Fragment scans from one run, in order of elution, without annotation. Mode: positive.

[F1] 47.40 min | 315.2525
Top (>50%): 139.0591 / 203.0961
High (15-50%): 54.9241 / 56.9290 / 71.0510 / 81.0420 / 91.0411 / 93.0820 / 111.0460 / 121.0451 / 148.9880 / 185.1600 / 225.1091 / 226.0580 / 227.0610
Mid (4-15%): 69.0861 / 150.9840 / 159.1340

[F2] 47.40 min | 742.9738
Top (>50%): 510.8491 / 537.8500 / 619.8770
High (15-50%): 184.1800 / 411.6750 / 426.7821 / 453.9960 / 495.8011 / 524.8771 / 536.9330 / 618.6000 / 620.2180
Mid (4-15%): 383.8310 / 398.7550 / 425.8660 / 509.8990 / 551.5460 / 616.4321

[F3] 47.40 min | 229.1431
Top (>50%): 100.0240
High (15-50%): 68.9841
Mid (4-15%): 54.9701 / 57.0150 / 67.0030 / 71.0661 / 83.0790 / 88.0791 / 95.0300 / 105.0381 / 107.9421 / 109.0520 / 114.1560 / 115.0600 / 141.9851 / 150.9800 / 159.0520

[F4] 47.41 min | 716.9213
Top (>50%): 385.7170 / 427.8560 / 469.8971 / 511.9250 / 579.8491
High (15-50%): 384.7610 / 400.7371 / 426.7690 / 441.8010 / 442.7720 / 468.8351 / 484.7460 / 510.8760 / 515.8030 / 522.9750 / 543.8870 / 593.0140 / 606.9230

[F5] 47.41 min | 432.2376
Top (>50%): 119.1291
High (15-50%): 135.1190
Mid (4-15%): 70.9860 / 73.0080 / 73.9410 / 87.9550 / 99.0020 / 129.1540 / 281.0191 / 359.9601 / 360.9471 / 361.6630 / 361.9910

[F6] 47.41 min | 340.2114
Top (>50%): 57.0160 / 100.0900 / 164.9500 / 249.1581
High (15-50%): 58.9060 / 69.0870 / 71.0541 / 83.0881 / 87.0940 / 95.1030 / 97.1180 / 101.9770 / 136.9861 / 147.1430 / 210.1230 / 213.1561 / 227.1270 / 267.1590

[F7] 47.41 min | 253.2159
Top (>50%): 57.0051 / 99.0150 / 141.1300 / 197.1010
High (15-50%): 58.9180 / 69.0230 / 81.0710 / 83.0091 / 88.9800 / 95.0380 / 97.0070 / 122.9631 / 179.1101 / 211.1760 / 225.0911 / 229.0020
Mid (4-15%): 85.0721 / 155.0181

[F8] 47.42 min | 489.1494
Top (>50%): 105.1051 / 411.0370
High (15-50%): 72.9870 / 123.0570 / 400.9001 / 418.7750 / 419.1971 / 471.1390
Mid (4-15%): 132.8990 / 149.0330 / 158.9630 / 167.0120 / 197.1000 / 218.1330 / 327.9810 / 375.1441 / 402.9250 / 453.4310

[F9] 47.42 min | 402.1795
Top (>50%): 71.0780 / 149.0180 / 227.0841 / 298.0891
High (15-50%): 57.0340 / 102.1380 / 150.0110 / 172.9990 / 223.2081 / 223.8880 / 224.9460 / 226.0321 / 228.2800 / 240.0280 / 301.1150 / 302.1010 / 345.0641 / 363.0570

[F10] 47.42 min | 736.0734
Top (>50%): 74.0210 / 524.9741 / 551.7180
High (15-50%): 425.9750 / 428.7740 / 467.3040 / 467.9580 / 482.8611 / 483.8430 / 510.9020 / 551.3781 / 552.0860 / 583.9360 / 607.8751 / 608.5280 / 624.0981 / 643.2720 / 657.9860

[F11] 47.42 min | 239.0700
Top (>50%): 73.0290 / 91.0220 / 221.1480
High (15-50%): 56.9740 / 88.9880 / 102.1421 / 105.0180 / 119.0511 / 132.9420
Mid (4-15%): 58.9641 / 69.0511 / 71.0681 / 94.9840 / 97.0260 / 109.1060 / 123.1270 / 150.9881 / 165.1000

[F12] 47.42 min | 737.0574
Top (>50%): 102.1000 / 511.0021 / 552.9670
High (15-50%): 88.0821 / 103.1190 / 356.6931 / 426.7060 / 468.9020 / 525.8610 / 528.6950 / 619.7560 / 659.0990
Mid (4-15%): 371.6640 / 384.4240 / 384.9050 / 425.7170 / 511.8581 / 658.7740

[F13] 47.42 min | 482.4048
Top (>50%): 89.0280 / 133.0530 / 283.0610 / 370.7720 / 464.2790 / 465.3560
High (15-50%): 56.9191 / 83.0920 / 128.9951 / 142.0431 / 176.9240 / 223.2281 / 232.0890 / 236.8870 / 341.2510 / 398.4490 / 419.4030 / 465.7160

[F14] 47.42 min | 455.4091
Top (>50%): 102.0941 / 231.0290 / 357.7030 / 385.7620
High (15-50%): 56.9671 / 71.0480 / 81.0680 / 123.0051 / 143.1551 / 149.1941 / 167.0250 / 311.2991 / 343.2371 / 354.6951 / 355.7010 / 384.9651 / 413.2580 / 436.9990

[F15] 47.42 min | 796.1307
Top (>50%): 102.0861
High (15-50%): 552.9290
Mid (4-15%): 103.1430 / 184.0280 / 510.8250 / 584.9291

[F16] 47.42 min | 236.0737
Top (>50%): 56.9870 / 180.1770 / 219.0011
High (15-50%): 57.9720 / 76.9620 / 140.8951 / 179.0860
Mid (4-15%): 55.9741 / 58.9100 / 104.0530 / 105.1010 / 107.0100 / 109.1471 / 121.0700 / 135.1670 / 136.1480 / 194.2090 / 218.0591

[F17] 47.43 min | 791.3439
Top (>50%): 184.1591 / 315.3250
High (15-50%): 775.3021
Mid (4-15%): 85.9811 / 300.1561 / 402.2981 / 495.4071 / 521.5201 / 522.1641 / 609.4221 / 621.8110

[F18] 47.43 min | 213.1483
Top (>50%): 54.9351 / 56.9510 / 68.9921 / 99.0720 / 157.0421
High (15-50%): 66.9050 / 81.0370 / 83.0210 / 93.0300 / 94.9801 / 97.0700 / 107.0280 / 109.0770 / 111.0680 / 125.9400 / 129.0211 / 171.0450 / 185.0921

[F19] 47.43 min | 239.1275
Top (>50%): 91.0171 / 221.0990
High (15-50%): 56.9790 / 72.9911 / 102.0800 / 104.9760
Mid (4-15%): 54.8980 / 59.0060 / 68.9710 / 81.0490 / 94.9900 / 123.0450 / 133.0850 / 162.8450 / 165.0760 / 179.1411 / 183.0760 / 197.1271

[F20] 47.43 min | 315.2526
Top (>50%): 56.9370 / 102.0610 / 139.0991 / 139.8661 / 204.0561 / 215.9931
High (15-50%): 54.9681 / 57.9750 / 70.9770 / 71.9100 / 81.0580 / 85.0670 / 121.0530 / 122.1410 / 123.1261 / 149.0930 / 203.1061 / 259.9590

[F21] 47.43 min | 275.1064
Top (>50%): 105.0240
High (15-50%): 57.0040 / 95.0640 / 109.0500 / 148.9920 / 177.0970 / 197.1221
Mid (4-15%): 68.9620 / 71.0720 / 82.9570 / 85.0750 / 123.1590 / 133.0970 / 147.0900 / 215.1680 / 229.0440 / 233.0471 / 257.0130

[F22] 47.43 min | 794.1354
Top (>50%): 102.1110
High (15-50%): 184.0011 / 280.1220 / 564.2970
Mid (4-15%): 117.1240 / 202.0951 / 358.8470 / 467.9080 / 480.7820 / 493.1130 / 526.8610 / 541.9360 / 546.2560 / 581.8690 / 627.4421 / 669.5420 / 716.9731 / 775.3800

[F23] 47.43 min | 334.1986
Top (>50%): 148.9780
High (15-50%): 102.0620 / 121.0640 / 135.0640 / 201.0111 / 233.0500 / 307.2201 / 317.2971
Mid (4-15%): 56.9400 / 58.9330 / 83.1120 / 95.0090 / 107.0761 / 133.0460 / 202.1120 / 204.9680 / 247.0920 / 293.1041

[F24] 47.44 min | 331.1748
Top (>50%): 99.0240
High (15-50%): 313.3780
Mid (4-15%): 57.0380 / 73.0220 / 80.9700 / 83.0580 / 85.0721 / 91.0990 / 92.0921 / 96.9511 / 108.0921 / 109.0901 / 120.8661 / 149.0450 / 174.8990 / 176.8961 / 228.8990 / 271.1570

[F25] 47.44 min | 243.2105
Top (>50%): 54.9300 / 56.9170 / 80.9860 / 113.0570 / 161.1031
High (15-50%): 95.0890 / 102.0400 / 107.1261 / 109.1231 / 119.0910 / 121.0370 / 123.0700 / 147.1380 / 148.9340 / 156.9740 / 158.8270 / 172.9411 / 187.0840

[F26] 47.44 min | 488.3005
Top (>50%): 88.1080 / 119.1250 / 327.1860
High (15-50%): 86.0931 / 127.1180 / 159.0210 / 172.8421 / 226.9631 / 347.3230 / 411.4530 / 426.7491 / 448.5030 / 453.3890 / 471.2340
Mid (4-15%): 56.9950 / 134.9781 / 181.0351 / 271.9460

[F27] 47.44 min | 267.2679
Top (>50%): 56.9391
High (15-50%): 68.9860 / 70.9880 / 81.0370 / 83.0760 / 95.0760 / 99.0310 / 109.1040 / 119.1081 / 121.0780 / 123.0950 / 132.9870 / 147.0111 / 149.0281 / 165.0430
Mid (4-15%): 107.0690 / 111.1160 / 135.1310

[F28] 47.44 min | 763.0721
Top (>50%): 102.0851
High (15-50%): 103.0340 / 286.3490 / 455.9060 / 696.1031
Mid (4-15%): 184.0921 / 336.1250 / 466.8180 / 476.9200 / 496.1090 / 507.1470 / 546.2060 / 597.3071 / 619.5760 / 620.1320 / 685.1710 / 745.5520 / 746.2191

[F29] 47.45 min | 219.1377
Top (>50%): 100.0991
High (15-50%): 54.9560 / 84.0501 / 111.1421 / 112.0690 / 156.0240 / 174.0041
Mid (4-15%): 55.9481 / 83.0840 / 101.1311 / 102.0251 / 123.0510 / 129.0250 / 130.1500 / 155.0681 / 176.0270 / 190.1251 / 203.0810

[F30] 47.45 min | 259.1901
Top (>50%): 57.0090 / 101.0170 / 107.0450 / 109.1391 / 119.0660 / 121.0990 / 122.9090 / 147.1021 / 175.1321
High (15-50%): 55.0101 / 69.0760 / 95.0450 / 105.0370 / 111.0700 / 133.0361 / 161.1250 / 203.1530 / 231.0530

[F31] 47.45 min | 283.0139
Top (>50%): 142.0681
High (15-50%): 88.1031
Mid (4-15%): 54.9421

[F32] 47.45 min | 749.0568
Top (>50%): 88.0640
Mid (4-15%): 89.0111 / 167.1631 / 222.2260 / 469.9170 / 478.8481 / 509.5630 / 511.3430 / 516.9750 / 524.9991 / 578.4450 / 598.1031 / 618.2350 / 625.8470 / 629.1270 / 644.0600 / 693.2710 / 706.8990

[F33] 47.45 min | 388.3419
Top (>50%): 111.0780 / 129.0650 / 147.0520
High (15-50%): 56.9920 / 71.0470 / 101.0581
Mid (4-15%): 73.0350 / 74.0580 / 88.0411 / 223.9950 / 224.9770 / 226.1291 / 227.0941 / 227.9650 / 240.8431 / 285.0560 / 302.1320 / 355.0850

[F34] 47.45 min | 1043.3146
Top (>50%): 468.8890 / 510.8980 / 525.8911 / 552.9750
High (15-50%): 356.8080 / 385.2150 / 396.8040 / 400.0540 / 401.0280 / 426.8490 / 427.2810 / 441.9830 / 483.8490 / 511.2230 / 522.8230 / 551.9690 / 584.9371
Mid (4-15%): 698.9680

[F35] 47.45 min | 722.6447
Top (>50%): 74.0510 / 88.1171
High (15-50%): 598.4401
Mid (4-15%): 70.0670 / 95.0590 / 102.0900 / 245.0341 / 257.2040 / 336.3111 / 412.9390 / 413.9140 / 423.4700 / 440.8300 / 456.3900 / 468.6780 / 481.5180 / 576.4741 / 686.6780

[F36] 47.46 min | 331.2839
Top (>50%): 98.8970
High (15-50%): 91.1071
Mid (4-15%): 56.9270 / 70.9911 / 81.0100 / 88.0090 / 91.9810 / 95.0341 / 96.9511 / 107.9960 / 109.0621 / 137.0620 / 148.9450 / 162.9620 / 177.0250 / 194.9360 / 226.8550 / 270.9210

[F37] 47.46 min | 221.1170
Top (>50%): 72.9670 / 90.9990 / 92.0030
High (15-50%): 74.0220
Mid (4-15%): 56.9680 / 87.1130 / 134.0310 / 136.9090 / 138.0060 / 162.0200 / 164.9311 / 166.0480 / 179.9820 / 194.1300 / 208.1030

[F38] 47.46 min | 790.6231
Top (>50%): 183.9940
High (15-50%): 185.1431
Mid (4-15%): 85.9760 / 142.0300 / 186.1470

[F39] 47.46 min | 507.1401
Top (>50%): 123.0420 / 381.9100
High (15-50%): 88.0700 / 124.1130 / 353.9710 / 412.1690 / 423.7791 / 424.1380 / 465.9070
Mid (4-15%): 89.0800 / 102.1391 / 200.0110 / 209.2361 / 333.0650 / 368.1100 / 398.3980 / 427.7330 / 490.1691

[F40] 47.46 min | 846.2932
Top (>50%): 221.0430 / 239.0800 / 298.9720
High (15-50%): 184.0790 / 223.1041 / 224.9690 / 286.1240 / 295.1331 / 368.9720 / 528.3590 / 547.9100 / 549.7140 / 573.4270 / 575.4991 / 667.1431
Mid (4-15%): 148.9830 / 282.0970 / 778.3100

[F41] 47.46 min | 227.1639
Top (>50%): 54.9930
High (15-50%): 73.0210 / 83.0751
Mid (4-15%): 57.0060 / 100.1310 / 209.1350

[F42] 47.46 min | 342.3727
Top (>50%): 56.9980 / 71.0520
High (15-50%): 73.0300 / 74.0660 / 85.0240 / 90.9820 / 99.0390 / 99.9820 / 102.0770 / 111.0041 / 307.3040
Mid (4-15%): 68.9621 / 86.8891 / 91.8900 / 96.0571 / 149.0211 / 175.0520 / 326.0800

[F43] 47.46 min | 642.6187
Top (>50%): 369.2901
High (15-50%): 71.0980 / 102.1220 / 341.2370 / 607.6421
Mid (4-15%): 74.0970 / 95.0881 / 109.1490 / 128.9420 / 147.0260 / 149.0350 / 254.1241 / 459.1250 / 467.3630 / 474.5280 / 484.1460 / 492.8640 / 578.4330

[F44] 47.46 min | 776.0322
Top (>50%): 384.7680 / 426.8830 / 468.9210 / 483.8831 / 510.7510 / 511.0700 / 514.8840 / 542.9960 / 578.9501 / 605.9351 / 715.9960
High (15-50%): 356.9300 / 399.8040 / 400.9540 / 525.9951 / 526.9000 / 552.9580 / 591.8900

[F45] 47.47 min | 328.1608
Top (>50%): 221.1611 / 239.0990
High (15-50%): 98.9800 / 224.9400
Mid (4-15%): 56.9720 / 68.9981 / 73.0491 / 102.0541 / 153.8490 / 227.0330 / 233.0220 / 244.1160 / 251.0061 / 286.1490

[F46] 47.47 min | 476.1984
Top (>50%): 88.0401 / 142.0240 / 372.0950
High (15-50%): 149.0211 / 166.9401 / 222.9880 / 225.0610 / 226.0261 / 227.0050 / 227.9031 / 240.0480 / 240.8860 / 242.0471 / 296.0060 / 297.1360 / 298.2281 / 300.9560 / 302.0930

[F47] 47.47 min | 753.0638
Top (>50%): 184.0220
High (15-50%): 102.0770
Mid (4-15%): 88.1030 / 88.9801 / 510.8590 / 557.6510 / 584.8470 / 632.7661 / 633.1560

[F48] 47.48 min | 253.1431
Top (>50%): 99.0080 / 140.9970 / 197.1470
High (15-50%): 56.9431 / 58.9460 / 68.9860 / 81.0220 / 83.0960 / 95.0340 / 96.9830 / 109.0141 / 123.0760 / 151.0041 / 179.0441 / 235.1280
Mid (4-15%): 84.9791 / 121.0200 / 137.0070

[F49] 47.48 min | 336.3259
Top (>50%): 68.9750 / 71.0670 / 85.0180 / 87.9830 / 95.1011 / 109.0731 / 121.0801 / 148.9510 / 319.2161
High (15-50%): 55.0290 / 59.9140 / 85.8860 / 119.1610 / 141.9690 / 150.9780 / 168.1841 / 276.1420 / 301.1831

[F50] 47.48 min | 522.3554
Top (>50%): 104.0730 / 183.9410
High (15-50%): 88.1060 / 102.1050 / 504.3521
Mid (4-15%): 60.0140 / 86.1160 / 95.1310 / 97.1360 / 120.9860 / 216.1150 / 298.8650 / 358.9840 / 391.9760 / 392.2901 / 399.2421 / 406.7710 / 435.1150

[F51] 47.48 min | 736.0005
Top (>50%): 74.0661 / 399.8071 / 425.4391 / 552.0050 / 620.8110
High (15-50%): 87.9980 / 467.8820 / 471.0630 / 481.7860 / 510.2691 / 511.7940 / 512.8920 / 524.8540 / 537.0010 / 568.5220 / 583.7911 / 657.9431 / 700.0081

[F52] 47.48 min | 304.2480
Top (>50%): 111.0630
High (15-50%): 68.9970 / 99.1090 / 113.0111
Mid (4-15%): 54.9400 / 73.0310 / 88.0880 / 142.9670 / 168.0930 / 173.0650 / 199.1880 / 212.9440 / 215.1980 / 223.1230 / 232.2361 / 286.1480 / 287.1350

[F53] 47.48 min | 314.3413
Top (>50%): 91.0191 / 92.0231 / 225.1480
High (15-50%): 81.0100 / 148.9740 / 149.9760
Mid (4-15%): 57.0420 / 78.9930 / 99.0561 / 153.0890 / 226.0910

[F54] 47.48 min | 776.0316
Top (>50%): 427.9221 / 469.8970 / 511.8831 / 515.7451 / 543.8390 / 717.1000
High (15-50%): 385.6551 / 399.8130 / 468.7510 / 483.8080 / 484.8100 / 514.8770 / 526.8961 / 528.0671 / 565.0040 / 579.8970 / 593.0600 / 607.0040

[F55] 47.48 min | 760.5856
Top (>50%): 184.0710
High (15-50%): 185.1340
Mid (4-15%): 86.1130 / 186.0500

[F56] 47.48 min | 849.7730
Top (>50%): 550.4950 / 575.5960 / 576.5610 / 578.6300
High (15-50%): 95.1140 / 184.1261 / 549.5450 / 551.4260 / 552.5090 / 577.5970
Mid (4-15%): 81.0740 / 85.0060 / 109.0111 / 135.0290 / 239.1880 / 577.0350 / 603.4590 / 604.4890

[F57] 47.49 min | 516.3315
Top (>50%): 89.0700 / 119.0281 / 135.0361
High (15-50%): 56.9890 / 85.0680 / 103.0611 / 127.1691 / 128.8550 / 202.0780 / 265.1631 / 327.3441 / 355.4111 / 394.0100 / 404.0820 / 413.2921 / 415.1371 / 457.2730 / 498.2870

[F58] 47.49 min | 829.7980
Top (>50%): 570.5840
High (15-50%): 184.0330 / 523.4680
Mid (4-15%): 95.0681 / 109.0550 / 225.0601

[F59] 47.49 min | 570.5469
Top (>50%): 80.9880 / 83.0400 / 85.0061 / 95.0361 / 225.2250
High (15-50%): 66.9210 / 69.0961 / 89.0911 / 97.0691 / 102.0760 / 109.0350 / 111.0630 / 120.9461 / 123.0670 / 133.0680 / 135.0431 / 150.9320 / 272.0591

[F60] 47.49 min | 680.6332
Top (>50%): 312.2860 / 495.1720 / 551.3540 / 607.4110 / 662.4520
High (15-50%): 80.9111 / 369.2570 / 472.7990 / 515.1821 / 530.0890 / 551.6710 / 556.8650 / 644.5441 / 663.4130 / 663.7170
Mid (4-15%): 514.8370 / 588.9880 / 607.7270

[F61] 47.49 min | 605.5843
Top (>50%): 299.2650 / 346.3390 / 570.5860
High (15-50%): 71.0361 / 81.0771 / 82.9680 / 95.0620 / 109.0871 / 135.1100 / 265.1301
Mid (4-15%): 68.9220 / 97.1190 / 111.0400 / 120.9440 / 149.1531 / 247.2620 / 267.2650 / 415.7511

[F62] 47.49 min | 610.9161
Top (>50%): 356.0520
High (15-50%): 285.0191 / 299.1170 / 354.9951 / 356.6820 / 426.6700 / 468.9240 / 483.8130 / 510.7870 / 514.8390
Mid (4-15%): 73.0670 / 221.0470 / 240.0191 / 285.9950 / 355.3110 / 400.9680 / 415.9801 / 542.7751

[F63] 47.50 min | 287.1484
Top (>50%): 69.0311 / 99.0010 / 111.1320
High (15-50%): 54.9390 / 56.9030 / 62.9580 / 81.0991 / 83.1000 / 123.1100 / 125.0751 / 146.9070 / 159.0190 / 160.9980 / 163.1421 / 175.1920 / 213.1220 / 226.9501 / 270.9180

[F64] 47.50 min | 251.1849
Top (>50%): 58.9160 / 234.0930 / 235.0840
High (15-50%): 56.8920 / 88.0721 / 95.1161 / 96.0950 / 101.0780 / 149.0501 / 150.0331 / 192.1361 / 196.0740 / 207.0970 / 224.1431
Mid (4-15%): 59.9930 / 85.1111 / 174.9010 / 196.7960

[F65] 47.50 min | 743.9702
Top (>50%): 511.7370 / 538.9930 / 620.7830
High (15-50%): 412.8070 / 427.7981 / 454.8000 / 469.8061 / 496.8521 / 525.7300
Mid (4-15%): 356.8670 / 384.6830 / 399.8740 / 400.8170 / 426.7300 / 455.2230 / 495.9081 / 578.8591 / 701.6111

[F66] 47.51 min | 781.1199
Top (>50%): 184.1460 / 550.9520 / 551.8220 / 552.1620 / 583.7971 / 584.1871 / 598.4730
High (15-50%): 86.0710 / 102.0391 / 146.8221 / 264.1120 / 425.9840 / 509.9340 / 524.6401 / 525.0680 / 568.7340 / 597.5570 / 722.6340

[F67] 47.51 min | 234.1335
Top (>50%): 110.9881 / 155.0141 / 173.1450 / 217.0500
High (15-50%): 44.9170 / 54.9561 / 83.0450 / 101.0410
Mid (4-15%): 56.9300 / 70.9770 / 89.0240 / 93.0870 / 127.0620 / 128.9790 / 163.8470 / 199.0271 / 205.9791 / 216.2320

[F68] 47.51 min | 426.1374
Top (>50%): 229.0020 / 355.9930 / 383.7350
High (15-50%): 101.0431 / 271.0350 / 348.9960 / 369.7020
Mid (4-15%): 88.0090 / 166.0090 / 183.9880 / 202.1920 / 230.9980 / 289.2180 / 354.9151 / 358.0820 / 374.0970 / 382.7431 / 409.1990

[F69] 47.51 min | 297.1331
Top (>50%): 227.0491
High (15-50%): 54.9940 / 57.0020 / 72.9520 / 81.0861 / 91.0410 / 97.1270 / 225.0311 / 226.1350 / 228.9720
Mid (4-15%): 68.9821 / 71.0090 / 83.0690 / 85.0810 / 92.9510 / 121.0600 / 281.0260 / 282.8720

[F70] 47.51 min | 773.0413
Top (>50%): 224.9231 / 239.1390
High (15-50%): 149.0660 / 221.0851 / 240.1380 / 295.1360 / 296.0041 / 299.0940 / 300.1091 / 369.0011 / 370.1731 / 423.8290 / 465.8390 / 507.8291 / 511.9190 / 539.7780 / 607.7501 / 713.0470

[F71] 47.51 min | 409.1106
Top (>50%): 228.9920 / 271.0201
Mid (4-15%): 56.9750 / 83.0270 / 101.0280 / 167.9290 / 230.9090 / 247.0300 / 338.0450 / 349.0260 / 352.6570 / 354.6511 / 380.7830

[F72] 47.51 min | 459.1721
Top (>50%): 149.0440 / 167.0730 / 225.0641 / 225.9940 / 239.0880 / 239.9830 / 299.9280
High (15-50%): 72.9310 / 91.0930 / 102.1250 / 150.0990 / 159.0230 / 221.1480 / 222.0890 / 227.0011 / 299.0620 / 370.2281 / 383.2851

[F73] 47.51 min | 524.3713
Top (>50%): 104.0950 / 184.0610
High (15-50%): 506.2820
Mid (4-15%): 56.9700 / 88.0741 / 95.0370 / 102.0990 / 151.1200 / 312.2161 / 358.8410 / 394.4170

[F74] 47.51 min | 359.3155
Top (>50%): 98.9240
High (15-50%): 56.9320 / 71.0760 / 100.0110 / 270.1461 / 341.2440
Mid (4-15%): 55.0170 / 73.0080 / 81.0790 / 83.0031 / 85.0970 / 90.9840 / 95.1141 / 97.0280 / 123.1541 / 136.9820 / 149.0940 / 176.9971

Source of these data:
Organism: Homo sapiens
Acquired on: Orbitrap Eclipse
Study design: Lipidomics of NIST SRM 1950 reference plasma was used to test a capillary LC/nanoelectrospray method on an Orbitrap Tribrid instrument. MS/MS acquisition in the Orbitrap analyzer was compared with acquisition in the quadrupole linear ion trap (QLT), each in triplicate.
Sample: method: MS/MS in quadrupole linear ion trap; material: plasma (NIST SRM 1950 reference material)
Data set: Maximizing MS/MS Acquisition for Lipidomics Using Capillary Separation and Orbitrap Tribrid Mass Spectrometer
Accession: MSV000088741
